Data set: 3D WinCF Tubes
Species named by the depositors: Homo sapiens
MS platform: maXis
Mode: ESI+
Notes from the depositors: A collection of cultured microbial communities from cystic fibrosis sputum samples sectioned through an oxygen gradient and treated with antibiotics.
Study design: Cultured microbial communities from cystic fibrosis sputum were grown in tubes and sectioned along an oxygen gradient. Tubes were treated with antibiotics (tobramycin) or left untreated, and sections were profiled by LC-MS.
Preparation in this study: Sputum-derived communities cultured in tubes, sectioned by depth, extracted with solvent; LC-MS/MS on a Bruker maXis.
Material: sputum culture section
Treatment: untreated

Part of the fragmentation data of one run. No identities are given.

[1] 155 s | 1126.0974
mz_values = [145.0871, 188.0709, 189.0753, 205.0964, 206.1063, 207.1229, 227.0841, 243.0513, 430.2461, 451.9413, 682.0329, 737.1778, 921.5583, 922.0132]
intensity_values = [115, 579, 108, 1000, 130, 61, 72, 87, 67, 70, 66, 67, 72, 234]

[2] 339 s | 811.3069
mz_values = [86.1004, 140.0674, 155.0680, 176.0620, 200.9388, 207.9992, 234.1296, 406.8400, 421.1248, 425.0321, 425.1379, 426.1380, 427.1405, 726.8676]
intensity_values = [73, 84, 67, 68, 62, 69, 64, 65, 70, 73, 1000, 143, 169, 60]

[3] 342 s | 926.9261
mz_values = [135.0019, 150.9934, 151.0179, 184.0072, 522.7842, 538.0656, 712.6501, 716.1514, 740.2194, 835.0206, 888.1520, 922.0085, 923.0082, 924.0286]
intensity_values = [194, 200, 191, 164, 170, 158, 161, 191, 191, 161, 167, 800, 1000, 433]

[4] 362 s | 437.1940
mz_values = [98.9833, 149.0504, 181.1465, 202.1098, 206.0713, 239.1382, 247.0380, 252.9278, 282.0501, 291.0138, 303.1237, 337.1976, 359.2587, 437.1940]
intensity_values = [42, 52, 36, 52, 43, 38, 38, 42, 41, 41, 113, 40, 42, 1000]

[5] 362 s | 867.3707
mz_values = [107.9674, 340.8724, 341.3093, 437.1951, 438.2020, 453.0192, 453.1670, 454.1687, 455.1646, 537.0007, 549.3191, 614.0550, 751.2875, 852.4924]
intensity_values = [38, 41, 41, 79, 82, 46, 1000, 277, 121, 35, 38, 37, 43, 41]

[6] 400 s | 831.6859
mz_values = [126.9068, 159.0037, 184.0724, 384.3457, 409.9572, 442.2569, 514.2606, 544.8091, 598.2475, 620.9111, 661.7983, 688.6292, 712.9787, 829.6752]
intensity_values = [108, 94, 1000, 101, 103, 110, 122, 112, 94, 95, 101, 166, 99, 151]

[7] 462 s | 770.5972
mz_values = [81.0686, 120.9658, 180.1180, 184.0735, 185.0780, 219.0300, 229.0053, 341.2946, 352.2550, 399.0867, 487.2531, 512.3780, 630.5540, 631.5594]
intensity_values = [105, 116, 98, 1000, 94, 108, 95, 156, 98, 105, 114, 95, 138, 159]

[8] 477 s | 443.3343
mz_values = [149.0602, 168.0422, 174.9665, 179.9741, 184.0746, 201.1277, 232.9662, 264.2624, 299.1888, 359.2401, 383.2127, 397.2980, 441.3464, 443.3357]
intensity_values = [105, 103, 109, 117, 123, 103, 119, 101, 89, 125, 97, 125, 95, 1000]

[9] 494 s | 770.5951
mz_values = [126.0016, 184.0733, 185.0770, 192.0369, 195.0029, 201.1727, 265.2653, 348.0412, 599.4839, 627.5392, 628.5369, 629.5495, 767.5372, 768.5411]
intensity_values = [98, 1000, 110, 97, 148, 94, 97, 101, 113, 98, 98, 131, 115, 97]

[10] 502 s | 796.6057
mz_values = [82.0759, 97.1037, 109.0991, 146.9792, 157.0971, 164.1508, 184.0747, 282.1339, 314.0790, 436.3993, 459.2434, 585.9045, 737.5019, 783.5616]
intensity_values = [147, 120, 131, 101, 104, 99, 1000, 111, 113, 124, 117, 101, 138, 127]

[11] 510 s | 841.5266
mz_values = [109.0983, 125.0012, 164.0107, 184.0739, 204.0930, 321.3175, 389.1269, 599.5055, 625.5168, 656.5729, 659.5920, 724.4874, 734.1479, 782.5595]
intensity_values = [80, 83, 79, 1000, 85, 90, 93, 98, 123, 140, 114, 157, 84, 354]

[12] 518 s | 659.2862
mz_values = [184.0697, 189.1252, 257.0576, 274.9942, 278.2938, 395.0953, 405.1058, 528.1901, 564.8630, 582.2495, 583.2491, 639.3122, 640.3157, 659.2867]
intensity_values = [35, 39, 35, 42, 35, 46, 36, 43, 45, 52, 96, 39, 39, 1000]

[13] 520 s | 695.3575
mz_values = [83.0512, 184.0704, 393.0850, 484.0380, 525.1749, 526.1868, 581.2421, 582.2390, 583.2580, 637.3033, 638.3082, 659.1779, 659.2854, 677.3065]
intensity_values = [99, 284, 138, 125, 299, 118, 1000, 197, 115, 566, 186, 100, 811, 103]

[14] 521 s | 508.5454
mz_values = [102.0706, 177.1425, 210.8846, 256.2620, 257.2616, 282.3174, 284.2890, 302.9414, 312.1583, 326.3360, 365.8979, 505.2623, 506.3174, 508.5447]
intensity_values = [91, 93, 78, 126, 75, 85, 115, 74, 83, 117, 107, 88, 78, 1000]

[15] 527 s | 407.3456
mz_values = [120.0816, 143.0166, 184.0731, 185.0334, 185.0795, 236.2363, 264.2661, 265.2653, 269.2983, 280.1541, 283.1265, 291.7539, 331.2093, 407.3437]
intensity_values = [152, 130, 1000, 121, 125, 161, 417, 123, 116, 125, 114, 150, 132, 234]

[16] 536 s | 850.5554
mz_values = [102.0205, 184.0723, 185.0722, 253.0609, 284.0002, 662.6052, 668.5954, 760.5829, 782.5657, 782.6147, 783.5661, 794.5817, 807.9998, 846.7110]
intensity_values = [100, 1000, 210, 88, 94, 129, 121, 119, 298, 131, 218, 131, 133, 89]

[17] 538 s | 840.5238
mz_values = [86.0966, 146.9805, 184.0736, 443.2485, 577.5200, 599.5091, 600.5162, 723.5063, 781.5835, 782.5680, 783.5699, 837.6734, 838.6192, 840.5309]
intensity_values = [137, 260, 1000, 126, 154, 242, 141, 234, 201, 494, 377, 152, 130, 198]

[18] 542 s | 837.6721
mz_values = [146.9817, 184.0739, 185.0780, 232.0723, 389.3588, 398.3612, 577.5178, 580.1790, 650.5334, 723.4868, 776.5811, 781.5051, 782.5673, 837.6791]
intensity_values = [211, 1000, 210, 103, 109, 109, 153, 117, 111, 141, 196, 108, 329, 144]

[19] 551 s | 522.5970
mz_values = [124.0878, 162.0539, 176.0622, 184.0721, 192.9830, 240.2249, 283.9533, 340.3557, 351.1558, 369.3055, 420.2894, 503.5931, 515.4973, 522.5976]
intensity_values = [74, 74, 81, 55, 51, 61, 81, 49, 64, 49, 51, 65, 60, 1000]

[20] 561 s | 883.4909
mz_values = [79.0553, 134.0038, 184.0739, 283.0180, 301.3316, 304.0534, 305.9799, 306.9837, 342.3155, 483.2430, 604.5323, 605.5566, 624.4886, 627.2834]
intensity_values = [184, 208, 438, 775, 184, 205, 1000, 259, 196, 323, 210, 182, 187, 205]

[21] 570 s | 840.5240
mz_values = [146.9803, 184.0728, 285.0125, 573.4797, 577.5257, 600.4960, 724.5052, 725.4933, 782.5585, 783.5693, 836.6605, 837.6244, 837.6763, 840.5281]
intensity_values = [146, 1000, 124, 105, 155, 104, 141, 136, 369, 322, 192, 194, 192, 184]

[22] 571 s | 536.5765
mz_values = [99.0467, 99.0843, 152.0137, 157.1269, 164.0336, 197.0746, 221.0855, 233.0906, 282.2815, 284.2918, 285.2930, 294.2376, 480.5282, 536.5753]
intensity_values = [130, 128, 111, 113, 130, 103, 132, 111, 197, 182, 172, 123, 113, 1000]

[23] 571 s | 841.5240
mz_values = [151.9990, 184.0733, 185.0744, 251.1260, 577.5162, 586.2652, 599.4907, 656.5934, 723.4849, 778.5978, 782.5690, 783.5662, 784.5461, 839.5500]
intensity_values = [115, 1000, 125, 101, 107, 104, 149, 119, 164, 110, 299, 250, 99, 97]

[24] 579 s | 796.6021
mz_values = [146.9827, 169.1184, 184.0742, 477.3306, 559.3911, 589.5540, 656.5743, 723.5093, 735.5261, 736.5369, 738.5740, 749.5078, 782.5589, 794.6037]
intensity_values = [336, 169, 1000, 157, 153, 174, 167, 174, 294, 192, 204, 236, 157, 257]

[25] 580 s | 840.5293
mz_values = [184.0727, 255.1807, 259.1975, 273.0824, 305.9904, 558.2120, 577.5273, 652.5958, 734.5681, 782.5634, 783.5643, 837.6689, 838.6416, 840.5205]
intensity_values = [1000, 128, 130, 160, 122, 162, 160, 128, 130, 640, 337, 177, 134, 160]

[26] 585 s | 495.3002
mz_values = [86.0949, 101.0689, 105.0686, 123.1130, 125.0216, 180.0674, 270.3175, 303.8105, 344.8035, 349.3214, 363.2080, 365.1834, 419.2664, 495.2995]
intensity_values = [40, 43, 42, 44, 51, 42, 40, 51, 48, 43, 50, 48, 41, 1000]

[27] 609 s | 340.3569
mz_values = [88.0754, 135.1151, 148.1612, 149.0772, 183.1158, 205.0199, 215.0999, 224.0035, 268.3009, 296.1465, 297.1465, 313.1531, 325.1271, 340.3579]
intensity_values = [155, 93, 102, 93, 130, 131, 108, 139, 130, 97, 97, 102, 93, 1000]

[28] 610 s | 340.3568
mz_values = [80.0624, 88.0755, 124.0345, 174.0711, 207.0114, 228.0529, 230.1380, 240.1293, 243.1358, 284.2949, 296.1513, 310.1248, 338.2866, 340.3583]
intensity_values = [84, 182, 70, 59, 102, 81, 95, 61, 67, 68, 123, 68, 61, 1000]

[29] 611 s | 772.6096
mz_values = [80.0659, 123.1307, 164.0099, 184.0727, 185.0726, 186.0758, 265.2490, 293.7299, 599.4991, 605.5438, 628.5253, 629.5454, 633.5839, 772.6201]
intensity_values = [91, 79, 86, 1000, 88, 76, 137, 79, 78, 115, 118, 127, 80, 98]

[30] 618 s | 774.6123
mz_values = [86.0976, 110.0742, 125.0006, 183.9534, 184.0724, 185.0762, 196.0042, 289.2365, 577.5263, 605.5569, 631.5534, 632.5641, 771.5963, 772.6093]
intensity_values = [92, 114, 90, 90, 1000, 147, 145, 93, 113, 102, 141, 121, 117, 138]
